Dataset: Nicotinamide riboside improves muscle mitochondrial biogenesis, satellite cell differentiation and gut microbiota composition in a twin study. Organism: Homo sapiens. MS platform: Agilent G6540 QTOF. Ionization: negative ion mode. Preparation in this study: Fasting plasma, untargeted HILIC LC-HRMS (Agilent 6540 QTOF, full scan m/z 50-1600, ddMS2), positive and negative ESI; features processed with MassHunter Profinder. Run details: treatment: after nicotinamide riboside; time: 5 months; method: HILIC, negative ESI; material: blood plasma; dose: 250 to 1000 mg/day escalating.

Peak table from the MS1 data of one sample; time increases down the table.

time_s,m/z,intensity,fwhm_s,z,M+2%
271,307.000,9.7e2,6,-,-
271,384.994,9.5e2,9,-,-
271,494.996,9.1e2,7,-,-
271,655.001,9.0e2,14,-,-
271,620.995,8.4e2,8,-,-
271,591.002,8.1e2,6,-,-
271,502.994,1.0e3,12,-,-
271,302.987,9.8e2,7,-,-
271,471.001,9.0e2,4,-,-
271,583.000,8.3e2,4,-,-
271,612.996,8.2e2,4,-,-
272,424.992,1.0e3,7,-,-
272,230.988,1.0e3,6,-,-
272,259.002,9.8e2,6,-,-
272,767.000,9.0e2,12,-,-
272,561.000,8.1e2,12,-,-
272,416.993,8.0e2,5,-,-
272,294.986,1.2e3,9,-,-
279,350.990,9.2e2,6,-,-
280,1166.787,9.4e2,8,-,-
280,1098.803,1.1e3,7,-,-
280,1404.745,1.1e3,7,-,-
280,1336.754,1.0e3,11,-,-
280,1234.773,8.5e2,7,-,-
280,962.825,8.2e2,12,2,-
281,1030.814,1.0e3,5,-,-
281,894.838,9.5e2,9,-,-
282,826.853,9.7e2,10,-,-
283,336.994,8.2e2,8,-,-
283,514.997,8.5e2,9,-,-
284,324.992,1.1e3,14,-,-
285,458.989,9.1e2,6,-,-
285,394.985,9.7e2,15,-,-
285,502.996,9.3e2,6,-,-
286,456.993,9.1e2,9,-,-
286,244.989,1.1e3,11,-,-
286,744.998,8.8e2,7,-,-
286,356.995,8.7e2,15,-,-
286,414.999,8.6e2,28,-,-
286,418.990,8.2e2,12,-,-
286,532.997,8.1e2,9,-,-
287,540.995,1.1e3,9,-,-
287,464.996,9.5e2,17,-,-
287,386.993,8.6e2,18,-,-
287,298.995,8.5e2,13,-,-
288,344.989,1.1e3,20,-,-
288,326.990,1.2e3,11,-,-
288,280.984,1.1e3,23,-,-
288,388.998,9.4e2,8,-,-
288,341.000,9.0e2,6,-,-
288,452.993,8.7e2,12,-,-
288,274.995,8.6e2,6,-,-
289,391.000,1.0e3,11,-,-
289,500.997,9.9e2,12,-,-
290,314.990,9.5e2,4,-,-
290,458.996,8.6e2,10,-,-
291,468.992,1.0e3,13,-,-
291,362.990,9.9e2,7,-,-
291,318.985,9.6e2,12,-,-
291,435.000,8.3e2,6,-,-
292,708.998,9.3e2,13,-,-
292,594.997,8.6e2,12,-,-
292,296.997,8.5e2,19,-,-
292,455.001,8.5e2,5,-,-
292,574.998,8.3e2,6,-,-
293,250.995,8.7e2,10,-,-
293,526.993,8.3e2,6,-,-
293,637.002,9.9e2,15,-,-
294,555.001,8.5e2,31,-,-
294,396.992,1.0e3,15,-,-
295,235.007,1.1e3,7,-,-
295,522.991,8.6e2,9,-,-
296,546.996,8.3e2,10,-,-
296,699.000,8.1e2,7,-,-
296,256.988,1.0e3,9,-,-
296,593.000,8.6e2,35,-,-
297,518.997,8.8e2,6,-,-
298,268.986,1.1e3,28,-,-
298,444.990,9.0e2,3,-,-
298,346.994,8.6e2,9,-,-
299,679.001,9.6e2,18,-,-
299,452.923,9.2e2,9,-,-
299,538.991,8.8e2,12,-,-
299,250.992,8.3e2,9,-,-
299,350.993,1.0e3,23,-,-
299,514.994,8.7e2,6,-,-
300,341.002,1.2e3,6,-,-
300,408.994,1.2e3,24,-,-
300,342.990,1.2e3,6,-,-
300,486.995,1.0e3,15,-,-
300,458.994,1.0e3,10,-,-
300,274.995,9.7e2,13,-,-
300,304.989,9.4e2,6,-,-
300,520.994,9.2e2,18,-,-
300,430.994,8.2e2,10,-,-
301,344.984,1.2e3,10,-,-
301,505.000,1.0e3,29,-,-
301,453.002,8.9e2,13,-,-
301,354.992,8.7e2,9,-,-
301,536.999,8.6e2,7,-,-
301,622.994,8.2e2,23,-,-
301,497.000,8.1e2,9,-,-
301,523.001,1.2e3,7,-,-
301,268.992,1.1e3,4,-,-
301,490.996,1.1e3,31,-,-
301,418.995,1.1e3,13,-,-
301,473.001,1.1e3,21,-,-
301,383.001,1.0e3,4,-,-
301,482.995,9.8e2,21,-,-
301,466.994,9.1e2,19,-,-
301,600.999,9.1e2,11,-,-
301,334.994,8.5e2,8,-,-
301,639.002,8.0e2,10,-,-
302,294.985,1.3e3,18,-,-
302,368.993,1.2e3,14,-,-
302,384.936,1.1e3,8,-,-
302,505.005,1.1e3,5,-,-
302,308.996,1.0e3,6,-,-
302,322.994,1.0e3,28,-,-
302,508.992,9.1e2,18,-,-
302,566.997,8.8e2,4,-,-
302,689.002,8.2e2,31,-,-
302,405.001,8.2e2,11,-,-
302,743.004,8.1e2,5,-,-
302,747.015,8.1e2,3,-,-
302,376.989,1.2e3,31,-,-
302,488.993,9.6e2,21,-,-
302,186.103,9.5e2,17,-,-
302,517.002,9.0e2,12,-,-
302,526.995,8.9e2,9,-,-
302,306.996,8.5e2,28,-,-
302,426.991,8.4e2,5,-,-
302,633.000,8.3e2,23,-,-
302,759.005,8.1e2,46,-,-
302,522.994,8.1e2,5,-,-
302,670.992,8.1e2,7,-,-
303,483.001,1.0e3,4,-,-
303,338.995,1.0e3,17,-,-
303,518.992,9.4e2,4,-,-
303,298.995,8.8e2,23,-,-
304,262.993,9.5e2,12,-,-
304,492.994,8.7e2,26,-,-
304,474.990,8.7e2,5,-,-
304,484.994,8.3e2,18,-,-
304,455.001,8.2e2,13,-,-
304,617.001,8.1e2,7,-,-
304,550.995,8.8e2,12,-,-
305,583.000,1.1e3,25,-,-
305,677.004,8.9e2,27,-,-
307,549.000,8.2e2,27,-,-
307,634.998,8.9e2,28,-,-
308,404.994,8.1e2,13,-,-
308,526.997,9.5e2,6,-,-
308,748.998,8.6e2,17,-,-
309,466.998,1.2e3,2,-,-
309,432.996,9.3e2,4,-,-
309,536.992,9.2e2,10,-,-
310,256.988,9.3e2,7,-,-
310,462.992,8.7e2,4,-,-
310,519.003,8.4e2,5,-,-
310,373.000,8.2e2,6,-,-
310,468.989,8.2e2,5,-,-
310,378.996,8.2e2,7,-,-
310,594.991,8.4e2,20,-,-
311,554.994,8.8e2,7,-,-
311,444.985,8.4e2,15,-,-
311,544.998,8.0e2,2,-,-
312,473.000,1.0e3,25,-,-
312,250.993,1.0e3,21,-,-
312,516.998,9.8e2,10,-,-
312,522.999,9.3e2,7,-,-
312,785.003,8.9e2,20,-,-
312,218.988,1.3e3,33,-,-
312,456.993,1.2e3,26,-,-
312,356.993,1.1e3,22,-,-
312,474.996,8.5e2,2,-,-
313,368.996,1.2e3,5,-,-
313,448.995,8.9e2,28,-,-
313,567.000,8.8e2,11,-,-
313,573.006,8.4e2,4,-,-
313,749.006,8.0e2,13,-,-
313,374.991,1.2e3,46,-,-
313,341.000,1.2e3,24,-,-
313,376.992,1.1e3,10,-,-
313,336.993,9.7e2,25,-,-
313,520.998,9.4e2,20,-,-
313,637.000,8.7e2,5,-,-
313,563.002,8.6e2,4,-,-
313,600.992,8.5e2,7,-,-
313,659.001,8.1e2,23,-,-
313,424.990,8.0e2,14,-,-
314,386.992,1.1e3,24,-,-
314,420.997,1.0e3,29,-,-
314,558.997,9.7e2,12,-,-
314,666.994,8.9e2,17,-,-
314,632.995,8.7e2,9,-,-
315,314.991,1.1e3,10,-,-
315,447.000,1.1e3,10,-,-
315,531.008,1.0e3,6,-,-
315,118.993,9.9e2,12,-,-
